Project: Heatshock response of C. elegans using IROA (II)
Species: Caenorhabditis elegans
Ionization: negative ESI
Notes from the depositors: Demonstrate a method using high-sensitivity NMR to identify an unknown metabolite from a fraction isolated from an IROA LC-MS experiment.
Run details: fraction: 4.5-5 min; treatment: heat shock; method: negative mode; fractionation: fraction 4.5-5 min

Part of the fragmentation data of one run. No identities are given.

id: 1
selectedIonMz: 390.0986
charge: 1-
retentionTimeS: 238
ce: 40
peak_list:
  78.9590: 80
  96.9700: 100
  143.0635: 3
  153.9896: 6
  247.0312: 2

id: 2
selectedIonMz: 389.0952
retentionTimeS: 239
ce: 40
peak_list:
  78.9590: 80
  96.9700: 100
  143.0635: 3
  146.9608: 3
  153.9898: 4
  174.9554: 3
  247.0319: 2

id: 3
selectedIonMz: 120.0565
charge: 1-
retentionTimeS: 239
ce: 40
peak_list:
  61.9882: 46
  74.0605: 11
  74.9630: 9
  75.0361: 18
  75.0753: 16
  76.0397: 49
  76.0816: 15
  95.0872: 10
  120.0563: 100

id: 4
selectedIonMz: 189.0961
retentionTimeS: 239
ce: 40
peak_list:
  87.9255: 27
  100.9537: 5
  102.9491: 100
  103.9206: 27
  105.9359: 3
  119.9146: 3
  120.0565: 2
  123.9460: 2
  127.0766: 4
  144.1030: 5
  146.9382: 8
  147.0308: 6

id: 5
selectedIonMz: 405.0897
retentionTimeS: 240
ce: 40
peak_list:
  78.9590: 100
  96.9607: 5
  96.9700: 19
  189.1142: 3
  246.0274: 3
  247.0310: 3

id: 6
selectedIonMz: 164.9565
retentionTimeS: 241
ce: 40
peak_list:
  63.9622: 10
  78.9591: 36
  93.0349: 5
  96.9701: 100
  108.0208: 8
  108.9377: 9
  119.0498: 2
  121.0291: 3
  136.9320: 82
  138.9290: 16
  147.0447: 4
  148.0489: 2

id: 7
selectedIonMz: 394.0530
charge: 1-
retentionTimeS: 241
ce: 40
peak_list:
  78.9590: 100
  96.9700: 16
  126.9044: 3
  146.9384: 6
  241.0108: 5

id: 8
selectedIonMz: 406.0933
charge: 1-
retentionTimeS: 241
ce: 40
peak_list:
  78.9590: 100
  96.9608: 6
  96.9700: 32
  147.0659: 5
  189.1139: 3
  247.0312: 3

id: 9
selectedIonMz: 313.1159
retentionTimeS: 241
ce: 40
peak_list:
  61.9881: 6
  129.0488: 27
  130.0521: 100
  146.9606: 3

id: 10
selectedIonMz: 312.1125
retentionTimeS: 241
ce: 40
peak_list:
  61.9881: 4
  128.0454: 5
  129.0488: 36
  130.0520: 100
  146.9607: 32
  174.9556: 23

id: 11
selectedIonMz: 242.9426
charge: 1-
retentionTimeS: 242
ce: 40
peak_list:
  118.9659: 8
  146.9608: 100
  147.9640: 3
  174.9555: 21
  189.0077: 2

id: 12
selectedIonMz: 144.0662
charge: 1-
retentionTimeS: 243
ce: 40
peak_list:
  88.0406: 100
  89.0439: 16
  144.0662: 8

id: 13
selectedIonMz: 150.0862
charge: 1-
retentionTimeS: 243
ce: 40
peak_list:
  89.0435: 2
  90.0473: 27
  91.0507: 100
  150.0862: 6

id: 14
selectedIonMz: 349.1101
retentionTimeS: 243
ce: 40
peak_list:
  78.9590: 82
  95.9349: 7
  96.9428: 6
  96.9700: 100
  141.9908: 2
  151.0986: 8
  152.1020: 7
  349.1100: 2

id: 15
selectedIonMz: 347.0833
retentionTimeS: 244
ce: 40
peak_list:
  78.9590: 82
  95.9350: 9
  96.9428: 7
  96.9701: 100
  140.9874: 2
  141.9911: 3
  146.0823: 2
  147.0856: 3
  148.0886: 3
  149.0916: 3
  150.0949: 3
  151.0986: 8
  152.1021: 4
  157.9944: 2
  173.1013: 4
  213.0287: 2

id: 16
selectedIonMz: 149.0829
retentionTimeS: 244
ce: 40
peak_list:
  88.0406: 3
  89.0439: 7
  90.0473: 31
  91.0507: 100
  149.0828: 4

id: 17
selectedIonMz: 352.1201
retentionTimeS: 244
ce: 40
peak_list:
  78.9590: 76
  95.9349: 6
  96.9428: 4
  96.9700: 100
  141.9907: 2
  151.0984: 3
  152.1020: 9
  164.0713: 3
  216.0383: 2
  245.0362: 2
  352.1205: 5

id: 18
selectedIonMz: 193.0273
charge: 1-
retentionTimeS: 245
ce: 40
peak_list:
  59.0136: 3
  61.0202: 31
  63.9621: 11
  80.9654: 8
  87.0639: 9
  88.0674: 9
  113.0436: 22
  114.0468: 100
  115.0505: 59
  115.0587: 11
  116.0526: 22
  116.0605: 10
  117.0647: 4
  131.0805: 7
  132.0842: 4
  145.0488: 10
  149.0913: 3
  150.0943: 7

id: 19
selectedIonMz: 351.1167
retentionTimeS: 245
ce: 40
peak_list:
  78.9591: 67
  95.9349: 2
  96.9427: 2
  96.9701: 100
  152.1020: 4
  164.0713: 3

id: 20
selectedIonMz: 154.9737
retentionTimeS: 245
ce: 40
peak_list:
  64.9985: 4
  66.9943: 30
  108.9887: 9
  110.9844: 100
  111.9873: 3
  127.0765: 4
  154.9737: 9

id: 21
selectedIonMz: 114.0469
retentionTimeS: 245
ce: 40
peak_list:
  68.9955: 100
  84.9909: 4

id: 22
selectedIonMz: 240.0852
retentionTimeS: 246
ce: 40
peak_list:
  60.0363: 6
  74.0157: 26
  102.0384: 2
  154.0681: 6
  155.0715: 32
  156.0749: 69
  171.0948: 8
  172.0981: 47
  173.1013: 100
  194.1318: 2
  195.1352: 11

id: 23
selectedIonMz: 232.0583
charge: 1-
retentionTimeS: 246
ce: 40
peak_list:
  58.0296: 2
  72.0090: 26
  73.0125: 3
  96.9701: 3
  99.9264: 3
  115.9207: 3
  119.0500: 2
  147.0448: 67
  148.0481: 32
  149.0513: 5
  162.0414: 3
  164.0713: 100
  165.0745: 51
  166.0780: 9
  188.1123: 4
  189.1152: 4

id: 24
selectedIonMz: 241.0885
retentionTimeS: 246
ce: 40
peak_list:
  74.0157: 27
  96.9606: 2
  127.0765: 2
  146.9609: 42
  154.0686: 3
  155.0717: 29
  156.0750: 71
  167.0585: 2
  168.0618: 5
  171.0947: 3
  172.0982: 42
  173.1014: 100
  174.9554: 9
  195.1353: 3

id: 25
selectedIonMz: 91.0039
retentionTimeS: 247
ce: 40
peak_list:
  58.2756: 7
  60.5836: 7
  63.7999: 7
  65.0145: 8
  67.3684: 7
  75.4356: 7
  83.2555: 8
  89.0246: 100

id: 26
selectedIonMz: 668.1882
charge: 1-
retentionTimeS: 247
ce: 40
peak_list:
  78.9590: 100
  96.9700: 47
  124.0148: 3
  167.0204: 26
  168.0239: 6
  178.0250: 5
  179.0291: 2
  223.0004: 4
  241.0109: 3

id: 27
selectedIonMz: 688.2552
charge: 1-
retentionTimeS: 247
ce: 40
peak_list:
  78.9590: 100
  96.9700: 42
  128.0281: 2
  167.0206: 6
  171.0332: 4
  172.0370: 13
  185.0484: 3
  311.0630: 3

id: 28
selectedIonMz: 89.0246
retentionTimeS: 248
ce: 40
peak_list:
  59.0135: 3
  73.0592: 2
  86.9030: 2
  89.0246: 100

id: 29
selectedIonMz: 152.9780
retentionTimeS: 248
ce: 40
peak_list:
  64.9986: 12
  66.9943: 22
  107.0761: 2
  108.9887: 41
  110.9844: 100
  152.9781: 3

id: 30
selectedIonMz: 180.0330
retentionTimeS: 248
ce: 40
peak_list:
  70.0662: 2
  79.9574: 100
  80.9651: 3
  81.9531: 2
  92.9203: 2
  92.9941: 32
  112.9857: 8
  116.0715: 30
  134.9874: 2
  136.9832: 47
  150.9534: 4
  158.9503: 3
  160.9468: 3
  180.0331: 21
